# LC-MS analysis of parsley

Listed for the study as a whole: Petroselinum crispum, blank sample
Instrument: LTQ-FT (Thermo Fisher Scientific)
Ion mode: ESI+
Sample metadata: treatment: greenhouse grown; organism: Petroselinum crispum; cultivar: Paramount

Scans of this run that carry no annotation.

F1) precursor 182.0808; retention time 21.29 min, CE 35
m/z 164.9665|999;135.9722|240.

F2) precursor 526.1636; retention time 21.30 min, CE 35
m/z 517.4243|104;508.0838|240;490.0516|37;482.1788|134;479.8666|82;467.8409|51;461.9670|26;449.9565|34;446.1909|29;427.9584|133;410.3088|110;397.3525|26;394.0751|90;384.1325|42;344.7823|26;300.0962|59;184.1307|167;183.0175|210;182.0635|999;166.9195|51;165.1340|184.

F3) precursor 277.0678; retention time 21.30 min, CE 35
m/z 259.9000|28;259.1732|169;258.0639|43;249.1799|33;241.1219|17;235.7973|23;235.1529|999;231.1861|50;221.0470|19;219.2662|10;216.9685|22;205.8963|18;203.0778|23;201.0090|20;189.0617|20;188.0505|16;165.0457|14;147.9375|24.

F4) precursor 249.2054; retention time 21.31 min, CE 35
m/z 230.9983|219;221.0634|21;218.9811|12;212.8733|23;206.1316|11;205.1557|17;203.9365|14;202.9433|29;192.9861|35;190.9740|13;188.9700|26;174.9526|77;172.9498|999;158.9250|11;132.9856|20;127.0513|10;116.8590|113;115.0427|241;100.9666|38.

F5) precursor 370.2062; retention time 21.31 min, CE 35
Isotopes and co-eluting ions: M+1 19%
m/z 355.2815|225;354.3159|80;353.0470|269;347.2494|14;341.2405|15;329.8625|18;326.0295|15;325.0722|47;312.2061|25;311.2157|21;309.1824|63;282.8660|24;251.2996|31;250.2153|32;239.0128|30;208.9131|58;190.0320|55;182.0575|594;163.9849|21;135.9920|55;133.0584|848;132.0783|999.

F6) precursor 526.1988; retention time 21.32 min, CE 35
m/z 482.0463|67;480.3376|125;467.0663|106;465.9991|79;449.9727|132;436.3473|102;427.8176|260;407.4777|122;405.8688|107;396.0573|266;379.2980|105;364.0154|102;362.4075|107;351.0074|89;301.1047|70;293.1349|145;290.1446|198;272.3184|112;195.2297|72;183.1096|180;182.0822|999;165.1162|171.

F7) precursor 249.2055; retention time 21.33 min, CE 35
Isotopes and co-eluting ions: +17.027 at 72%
m/z 232.0930|36;231.0779|306;219.1116|18;204.9915|15;202.9391|40;192.9978|51;189.0927|26;174.9764|100;172.9541|999;151.0798|11;134.9014|11;116.9548|158;114.8753|313;101.0036|52.

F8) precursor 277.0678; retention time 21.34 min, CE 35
m/z 267.9221|11;260.1326|27;259.1222|261;258.0814|17;249.1171|15;241.1215|17;235.2296|999;231.0996|51;221.0909|16;219.0494|23;217.1585|31;201.1661|26;160.9680|18;148.0381|33.

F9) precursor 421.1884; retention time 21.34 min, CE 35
m/z 403.2721|76;391.0929|27;375.4036|16;366.2373|12;361.0358|16;356.3372|14;345.1215|26;332.2769|12;297.3609|36;291.9128|46;290.1369|22;280.7432|17;261.0625|11;183.0161|999;182.0176|831;166.0212|126;164.9495|162;147.0499|58;137.1407|79;136.0264|102;123.0434|29.

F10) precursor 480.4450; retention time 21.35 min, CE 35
m/z 463.1686|63;461.9932|492;449.8542|68;444.2281|80;436.5192|63;435.9185|83;434.7861|50;408.4081|50;405.0736|281;404.2204|206;399.0489|128;376.8225|84;348.9046|87;348.1682|50;332.0003|73;318.1223|210;303.0602|74;301.8653|175;242.8541|60;196.9817|89;183.0747|115;181.8898|999.

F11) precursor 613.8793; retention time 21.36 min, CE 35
m/z 597.3054|688;594.9315|230;569.6368|444;517.7897|132;493.0500|175;485.4377|265;484.1984|79;483.2190|199;433.0293|143;430.4600|165;426.4294|155;422.1742|380;375.3428|134;355.1697|999;181.7873|111.

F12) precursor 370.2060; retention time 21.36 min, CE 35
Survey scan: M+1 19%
m/z 361.8095|34;355.0168|275;353.2375|123;338.0936|43;335.0257|40;329.2228|121;326.8033|58;309.0593|76;301.2469|39;288.1021|75;272.1670|58;263.1873|44;259.2000|46;240.1512|32;237.0322|149;208.9728|36;190.0656|48;181.9618|597;136.1305|51;133.0144|551;132.0212|999;129.0893|54.

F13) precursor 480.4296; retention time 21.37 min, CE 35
m/z 462.1456|397;449.9070|75;444.2520|71;439.0282|115;435.9418|139;419.8944|90;404.0628|106;378.0447|130;377.0182|67;376.3274|53;362.3795|78;351.9767|49;349.7603|59;318.9973|74;318.1420|306;316.9503|110;308.2339|122;299.2080|92;237.1627|74;229.0544|49;184.1291|67;182.0826|999.

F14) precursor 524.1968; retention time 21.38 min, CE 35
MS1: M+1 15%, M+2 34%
m/z 506.1411|43;477.9389|13;459.4490|14;425.9362|16;394.9440|15;392.8597|12;344.1820|11;313.9752|10;233.8527|13;182.9692|13;182.0929|999;165.1146|161.

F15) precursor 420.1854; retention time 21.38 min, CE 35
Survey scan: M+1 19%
m/z 405.3571|27;404.1614|43;403.0163|125;384.9526|27;377.2702|22;375.2134|31;362.0989|56;345.1598|61;332.1823|33;330.8287|70;329.1563|25;290.2117|39;259.1050|24;238.2904|26;183.0606|999;182.0129|672;166.0310|161;164.9612|51;147.9110|37;146.9968|27;137.0307|52;136.0034|86.

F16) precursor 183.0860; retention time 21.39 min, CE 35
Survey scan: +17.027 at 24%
m/z 165.9969|472;164.9507|999;146.9534|539;141.9549|161;136.9582|124;135.9910|27;128.9570|103;122.8732|12;111.0051|34;99.0204|22;68.9634|31.

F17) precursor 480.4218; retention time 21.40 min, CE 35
m/z 462.4416|507;450.7679|123;438.0754|60;435.9980|98;419.2579|81;398.8608|73;389.8313|60;352.1758|103;349.1925|206;341.3087|95;333.1333|53;318.1183|265;314.2838|88;304.1684|70;303.1663|70;302.0193|201;299.0980|56;260.3158|60;228.2255|85;182.0140|999;164.9080|206;164.0428|87.

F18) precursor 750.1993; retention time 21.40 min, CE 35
m/z 651.5869|507;650.1279|999.

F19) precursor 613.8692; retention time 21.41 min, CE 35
m/z 597.4308|114;596.4623|444;555.6326|582;515.9929|102;508.2382|191;485.3214|262;484.4302|999;482.9696|225;467.1746|176;465.8642|164;461.3816|176;432.9887|139;355.9080|386;355.2654|127;337.1002|499;276.1598|213;269.0144|347.

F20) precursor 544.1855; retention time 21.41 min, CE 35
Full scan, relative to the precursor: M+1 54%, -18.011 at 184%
m/z 526.0859|29;500.1586|10;445.9217|11;415.0708|12;413.0125|999;394.8689|393;380.8823|30;376.9951|253;376.2886|67;358.8693|114;292.0840|22;206.9755|27;181.9868|13;170.9408|18.

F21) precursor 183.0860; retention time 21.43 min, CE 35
m/z 166.0050|425;164.9635|999;146.9753|548;141.9823|129;137.0069|100;135.9697|36;128.9195|106;123.0615|13;111.0429|31;99.0117|18;86.9128|15;68.8974|38.

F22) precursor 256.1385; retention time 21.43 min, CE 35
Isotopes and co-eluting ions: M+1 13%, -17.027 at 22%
m/z 239.0863|999;237.2317|54;228.0883|90;220.9734|32;220.1629|43;215.1366|30;212.0609|39;209.8900|75;195.9663|24;193.9772|14;182.1955|19;162.9612|18;155.0491|198;141.9599|25;135.1560|15;131.1626|11;130.1534|95;123.9851|74;115.9842|13;114.0083|42;96.9953|30;81.0233|16.

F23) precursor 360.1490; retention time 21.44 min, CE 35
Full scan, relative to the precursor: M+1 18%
m/z 351.4186|106;350.6846|310;342.9572|935;341.8691|611;324.9174|999;324.1896|400;316.0885|73;314.1017|152;311.8497|70;289.2151|185;283.9850|107;270.7869|103;257.8184|172;245.0862|114;244.0938|105;231.0056|55;216.9714|85;213.0422|127;198.1984|242;155.9890|59;148.0356|66;127.1178|67.

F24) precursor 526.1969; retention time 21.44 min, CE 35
m/z 496.1421|45;445.0298|334;439.8281|133;436.3132|83;428.2203|162;426.4576|131;396.7275|73;395.9230|72;393.1332|72;391.9122|181;376.7413|165;364.2625|89;355.1547|480;334.0439|137;323.3474|160;305.8995|94;300.0942|72;183.0642|188;182.0702|999;165.0215|338.

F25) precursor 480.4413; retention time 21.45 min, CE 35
m/z 463.4283|434;462.1834|649;461.4791|149;444.4423|471;421.2342|141;419.9648|211;419.0471|145;416.7914|249;404.1291|181;398.0215|385;382.0435|126;351.0533|445;348.9248|362;346.2698|126;340.8938|176;318.1495|339;313.3264|104;275.0672|216;269.1124|109;239.1358|176;182.0216|999;165.9044|104.

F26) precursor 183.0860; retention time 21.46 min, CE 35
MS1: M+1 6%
m/z 165.9204|427;164.9577|999;146.9859|542;141.8469|184;137.0424|92;135.9906|32;129.0275|101;123.0283|13;111.0183|30;105.0192|13;98.9815|30;68.9727|33.

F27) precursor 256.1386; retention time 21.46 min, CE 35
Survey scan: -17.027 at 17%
m/z 239.0527|999;238.1669|330;228.1938|60;220.9649|32;219.9401|19;215.0818|17;211.8460|52;210.0636|93;196.0184|19;192.0888|24;190.9546|17;155.0340|224;149.0809|15;137.8559|16;137.0455|13;131.0562|16;130.1432|109;126.1207|19;124.1112|117;113.9310|32;99.0520|33;96.9217|40.

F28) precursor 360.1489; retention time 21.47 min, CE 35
m/z 342.8979|262;342.1886|684;331.1262|45;329.8413|62;325.3644|131;324.6776|999;302.1595|50;294.1129|102;288.9490|108;275.9306|37;275.0953|45;245.1890|50;212.9871|155;211.0903|45;198.1449|155;195.8449|37;185.0959|68;182.1449|47;180.1414|96;151.9433|65;148.0853|47;125.0610|65.

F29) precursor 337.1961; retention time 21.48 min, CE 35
m/z 320.2023|27;319.0283|265;309.0599|102;306.2001|26;305.2303|29;301.0943|19;290.9646|263;288.1396|20;277.2278|49;260.9468|21;256.0136|40;215.0171|18;207.2460|31;206.0434|999;204.2348|19;203.0121|19;188.0189|262;185.0704|41;175.1238|175;172.8896|64;142.1407|16;132.1693|91.

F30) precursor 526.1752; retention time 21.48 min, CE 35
m/z 510.1494|65;508.0388|210;506.1152|125;490.7643|169;467.9529|153;447.3197|209;436.1046|303;428.0948|166;414.3804|185;394.0866|238;387.8971|122;379.7706|69;379.0698|86;370.2079|80;351.3104|115;344.8774|270;343.1075|125;335.0790|69;202.0416|126;191.2311|167;184.2097|120;182.0914|999.

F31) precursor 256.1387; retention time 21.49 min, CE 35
m/z 239.0983|999;238.2659|528;228.1199|201;220.8822|52;215.0951|26;212.1169|92;210.1060|103;196.0909|18;192.2260|15;178.1252|13;155.0214|249;144.0889|14;131.1144|19;129.9659|127;124.0168|109;116.0875|15;114.1117|43;99.1124|24;96.9842|28;95.0291|17;86.0654|19;81.1116|25.

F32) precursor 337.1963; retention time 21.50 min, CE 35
m/z 328.1447|25;319.0867|219;314.7535|36;309.1559|176;301.0859|32;292.9925|20;290.9531|249;289.9895|15;277.7112|24;275.1155|78;260.8596|16;246.9992|47;234.7436|20;206.0799|999;202.9587|16;188.1037|174;175.0778|57;172.9783|17;147.9305|19;133.1531|27;132.1108|60;123.9409|45.

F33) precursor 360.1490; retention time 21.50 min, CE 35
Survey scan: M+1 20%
m/z 342.8395|614;341.9952|451;340.8385|43;330.0037|85;324.8141|999;318.9996|61;313.9433|118;298.0466|95;288.9277|48;279.0544|53;271.7436|86;258.2010|53;238.2324|97;213.0363|89;200.2409|31;196.1167|63;185.0011|52;182.0383|72;162.9776|47;147.9094|42;145.0045|42;131.9871|71.

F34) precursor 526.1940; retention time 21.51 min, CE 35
m/z 508.0059|157;498.8409|59;498.2401|181;481.7689|262;435.7938|122;427.7705|93;396.8112|59;393.7980|161;391.6982|64;380.4692|132;379.3046|175;363.9520|136;346.0717|166;345.1023|155;321.0592|279;301.1108|68;300.0264|210;288.1255|45;229.8998|197;183.8514|73;182.9435|118;182.0838|999.

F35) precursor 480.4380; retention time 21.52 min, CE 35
m/z 461.9922|605;435.8592|146;434.9676|119;420.6761|328;419.5135|122;415.1975|147;407.9102|47;404.1278|62;382.1773|60;352.2003|160;349.1477|100;348.3488|109;331.7692|55;326.9539|93;318.8459|61;318.0370|262;305.0241|47;250.2235|101;234.9713|89;217.1497|76;182.0098|999;165.0237|122.

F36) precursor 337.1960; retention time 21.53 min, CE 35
m/z 328.0407|23;320.1491|34;319.0540|106;309.1924|52;301.2431|23;292.9162|25;291.9583|27;290.9722|284;278.0289|25;277.0476|21;272.2287|22;235.1368|28;223.2291|15;206.8918|17;206.0557|999;188.0096|221;187.0957|15;177.0073|15;175.0677|90;173.0514|22;132.1118|32;130.0164|39.

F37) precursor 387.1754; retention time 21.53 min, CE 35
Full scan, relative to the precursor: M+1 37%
m/z 370.0730|70;369.1518|744;367.2935|61;351.7926|164;345.8971|39;341.0341|142;327.1859|84;294.9313|65;288.8889|116;279.0573|59;272.9109|42;259.1186|391;224.8413|51;206.0195|999;202.7712|73;188.1213|823;183.1312|163;182.0466|233;165.0634|67;154.1941|39;141.8799|77;134.8433|53.

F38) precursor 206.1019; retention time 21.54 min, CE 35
m/z 196.9899|15;188.9798|44;187.9843|999;183.0294|21;177.9271|36;169.9715|76;165.0470|27;160.0304|98;150.0904|15;145.9815|17;144.0351|10;141.9968|15;132.0334|10;125.8908|16;102.0020|17;90.0210|43;84.0158|30.

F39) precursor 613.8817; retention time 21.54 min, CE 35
m/z 594.9797|57;578.1999|106;550.7188|46;517.2255|130;492.8865|111;485.1095|220;484.1553|999;482.9171|96;466.2213|36;439.9088|91;403.9314|69;355.0482|779.

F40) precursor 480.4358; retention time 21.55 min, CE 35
m/z 463.1074|204;462.1997|188;460.9868|63;448.4346|92;436.2874|102;434.0957|262;421.1718|78;389.9633|111;382.2100|73;374.0182|67;363.1120|73;351.1731|551;347.3723|160;346.0085|159;327.1426|159;314.9238|92;307.0417|163;305.3022|232;267.1439|78;183.1458|135;182.0561|999;165.0805|124.

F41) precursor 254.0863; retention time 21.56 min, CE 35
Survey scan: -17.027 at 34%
m/z 236.8314|999;235.9650|342;226.0004|16;218.9883|714;218.2782|123;210.1492|104;209.0534|15;208.1984|72;206.1023|62;196.9049|29;194.7802|12;189.9968|19;176.1049|33;172.1439|13;170.1527|13;163.1039|24;153.1567|11;145.8417|21.

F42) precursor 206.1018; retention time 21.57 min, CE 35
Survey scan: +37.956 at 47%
m/z 197.0668|24;188.9649|11;188.0328|999;184.1778|28;182.9180|17;178.1032|52;175.8149|11;169.9533|57;164.9020|51;162.0202|13;160.0288|80;150.0163|11;146.0324|13;142.0813|18;101.9881|21;90.0633|34;83.9533|18;75.9900|13.

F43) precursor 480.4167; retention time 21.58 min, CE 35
m/z 470.7841|149;469.0055|95;461.9137|411;454.1026|54;437.5194|51;435.2158|55;434.1609|165;424.7429|63;420.8683|59;403.9952|92;397.0343|109;382.2310|92;376.9913|106;323.0134|44;318.1093|304;317.1334|44;300.3755|94;288.1338|83;275.1325|83;228.0169|71;181.9939|999;165.0846|69.

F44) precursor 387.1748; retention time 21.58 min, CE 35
m/z 369.1438|480;357.2864|96;345.9654|53;343.1914|34;341.1584|122;322.6946|25;295.3511|46;288.3590|31;259.1653|241;225.0703|98;207.2332|57;206.1013|999;195.0967|24;187.9479|643;183.1360|28;182.0709|73;165.0270|20;141.9936|70;133.0197|55;119.9513|17.

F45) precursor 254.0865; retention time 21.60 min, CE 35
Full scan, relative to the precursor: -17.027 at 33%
m/z 236.7704|999;235.8876|310;226.0238|12;218.8947|747;213.2051|14;210.1806|64;208.0788|31;206.0025|32;194.0500|15;176.0568|36;163.0261|24;161.9901|10;146.1667|14;127.9975|14.

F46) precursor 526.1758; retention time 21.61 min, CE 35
m/z 509.0202|137;508.1651|703;481.8555|137;465.4581|226;444.4721|318;435.7399|501;428.1939|249;401.9763|159;397.0295|613;395.2383|216;382.0620|325;375.7884|226;337.2119|145;318.2790|148;310.2753|328;304.0967|247;284.2521|249;273.1961|193;231.2835|302;181.9828|999;166.8475|137;165.1516|239.

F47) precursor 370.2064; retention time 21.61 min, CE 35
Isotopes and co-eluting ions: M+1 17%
m/z 355.4173|14;353.3601|55;352.2031|84;351.3620|19;337.0101|16;335.0536|28;328.0854|31;326.0088|31;310.1466|11;307.2090|11;280.1944|15;248.9229|13;242.2285|13;239.1783|12;213.2187|13;209.9603|12;208.0191|54;132.0876|999;129.1269|14;126.9479|19.

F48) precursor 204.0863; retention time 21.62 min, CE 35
m/z 194.9557|24;187.0433|267;186.0282|836;181.0880|24;176.0442|58;174.0274|20;168.0198|999;162.9854|455;161.8079|90;159.9273|26;157.8211|109;156.0002|286;144.9928|719;144.0073|167;137.9348|209;133.0669|33;127.0199|67;125.9007|442;114.0012|633;97.0315|33;95.8977|233;84.9960|170.

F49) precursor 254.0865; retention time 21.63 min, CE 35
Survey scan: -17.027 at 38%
m/z 236.7416|870;236.0590|430;234.7651|12;224.2798|24;218.7936|999;212.9832|11;211.9759|14;210.0605|125;208.0887|68;206.0032|60;190.1494|24;176.1036|36;163.9956|15;163.0340|24.

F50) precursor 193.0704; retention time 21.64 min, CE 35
m/z 176.9572|12;175.9852|36;174.8374|273;164.9191|122;164.0689|21;163.0697|44;160.9825|13;156.8734|479;152.0360|11;151.1240|10;148.0067|22;146.8648|999;138.9956|28;137.0208|14;135.1036|18;128.9970|65;121.0433|22;117.0036|21;107.0374|11;104.8583|14;94.9659|11;87.0143|16.

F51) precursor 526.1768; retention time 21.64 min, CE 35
m/z 522.5704|236;507.8735|62;470.2028|75;466.9998|197;426.2729|96;422.0266|82;397.1641|211;393.8091|70;392.0435|102;343.8102|75;274.2111|149;182.9449|258;182.1207|999;165.8959|129;165.0450|475.

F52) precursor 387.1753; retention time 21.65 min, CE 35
m/z 370.1921|155;369.3653|460;368.7186|148;361.1076|58;357.0573|140;352.1280|126;351.1798|71;348.9707|65;344.1598|47;306.1342|122;287.1604|94;282.0258|113;279.0985|64;240.1119|44;225.2424|96;207.2016|174;205.9685|922;188.0967|999;183.0546|55;182.0258|47;150.0173|51;135.0454|92.

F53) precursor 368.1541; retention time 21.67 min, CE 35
m/z 351.0525|61;350.2326|123;339.1118|18;338.0496|149;327.1721|82;325.1680|21;324.1225|23;322.0546|43;305.2745|24;292.0164|37;278.8821|14;277.9364|24;239.2156|67;237.2702|58;219.0875|14;206.0593|192;200.0222|16;184.1352|15;170.1604|19;132.0382|999;129.9744|22;118.1266|20.

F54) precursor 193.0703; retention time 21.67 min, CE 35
m/z 176.0390|47;174.9497|269;163.0601|38;156.8239|549;151.1006|26;147.9684|10;146.8355|999;139.0259|48;137.0394|27;134.9647|19;132.9425|17;128.9621|66;120.9546|29;116.9984|26;101.1226|14;86.9799|13.

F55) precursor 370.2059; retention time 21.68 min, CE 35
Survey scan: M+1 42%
m/z 353.2461|20;352.0328|86;341.8560|13;340.0955|11;338.9948|14;329.0824|14;324.9384|18;323.8924|79;322.9611|14;308.0687|27;300.9933|27;289.8834|11;268.1388|12;248.9060|32;208.2045|64;191.0741|11;190.0443|12;132.0676|999.

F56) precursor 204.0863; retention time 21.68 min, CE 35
m/z 187.0775|343;185.9765|999;180.8950|84;176.0417|107;167.9333|994;162.9638|706;162.0425|140;157.9251|144;156.0091|313;150.1777|50;145.0090|703;143.8444|236;138.0271|340;132.0494|78;127.0383|121;125.9948|580;113.9556|593;97.9926|54;95.9932|259;84.9369|201;83.8799|94;83.0402|60.

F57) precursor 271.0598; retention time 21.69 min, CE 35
m/z 253.1968|584;243.1255|184;235.0510|107;234.0686|78;230.0070|531;229.0063|258;226.8952|60;224.9100|256;211.0903|154;210.0779|72;203.0772|490;197.0907|53;190.1261|49;162.9902|89;152.9770|999;147.1604|49;145.0325|161;139.0192|46;131.0961|41;126.8481|40;118.9009|87;108.9425|45.

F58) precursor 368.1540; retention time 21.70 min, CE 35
m/z 363.1229|20;351.2171|83;350.1129|282;338.2669|60;333.2116|21;332.1964|27;326.1407|17;324.1726|65;322.1675|80;317.8287|24;309.3135|80;306.1673|68;290.2010|36;239.1921|72;237.0045|58;206.0095|219;175.9357|16;159.9483|31;132.0581|999;129.0579|35;113.9851|31;112.9193|17.

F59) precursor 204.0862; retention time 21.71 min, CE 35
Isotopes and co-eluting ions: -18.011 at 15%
m/z 187.0112|320;185.9757|999;180.9522|96;176.0382|125;167.9542|842;163.0797|491;162.1843|147;160.0295|26;158.0365|34;156.0228|252;149.9568|56;145.0009|763;143.9345|278;138.0133|234;127.0216|75;125.9016|419;113.9699|546;110.0717|37;109.0840|27;95.8624|110;85.0016|189;83.9266|57.

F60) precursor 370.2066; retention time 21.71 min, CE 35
m/z 352.2781|137;338.1778|24;334.8602|34;334.0791|14;328.9951|33;328.2193|63;327.2270|10;326.1595|19;324.3381|19;320.3584|10;309.8094|45;287.8855|14;282.0284|13;267.2395|14;253.8917|21;243.2651|14;225.0907|31;210.2026|11;207.9329|79;196.0098|14;180.0043|37;132.1145|999.

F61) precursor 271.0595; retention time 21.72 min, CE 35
m/z 253.1487|474;252.2494|258;243.1566|133;235.2906|53;234.0772|63;230.0835|883;226.1902|74;225.0984|283;215.0735|88;213.1712|69;211.1667|74;202.9940|520;187.0933|66;185.0399|114;163.2009|93;153.9832|83;152.9360|999;146.9173|172;145.0876|130;120.9443|125;118.9769|91;108.1422|63.

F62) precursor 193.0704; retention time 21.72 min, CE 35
m/z 176.9635|11;176.0763|53;174.9668|250;163.8710|20;163.0250|31;156.9910|480;151.0420|15;147.9586|21;146.8352|999;139.0611|39;137.0820|15;135.0717|13;133.0469|19;128.9408|81;123.0758|17;120.9721|12;118.9210|15;117.0123|19;101.0130|12;86.9360|32.

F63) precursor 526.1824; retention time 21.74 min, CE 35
m/z 509.2037|381;507.9764|658;496.1187|199;466.1962|118;463.1462|341;428.9333|150;428.1179|210;421.6619|263;397.1696|649;395.1554|268;394.1136|348;363.1925|130;351.7851|553;345.8427|176;300.1472|356;294.1668|315;182.1728|999.
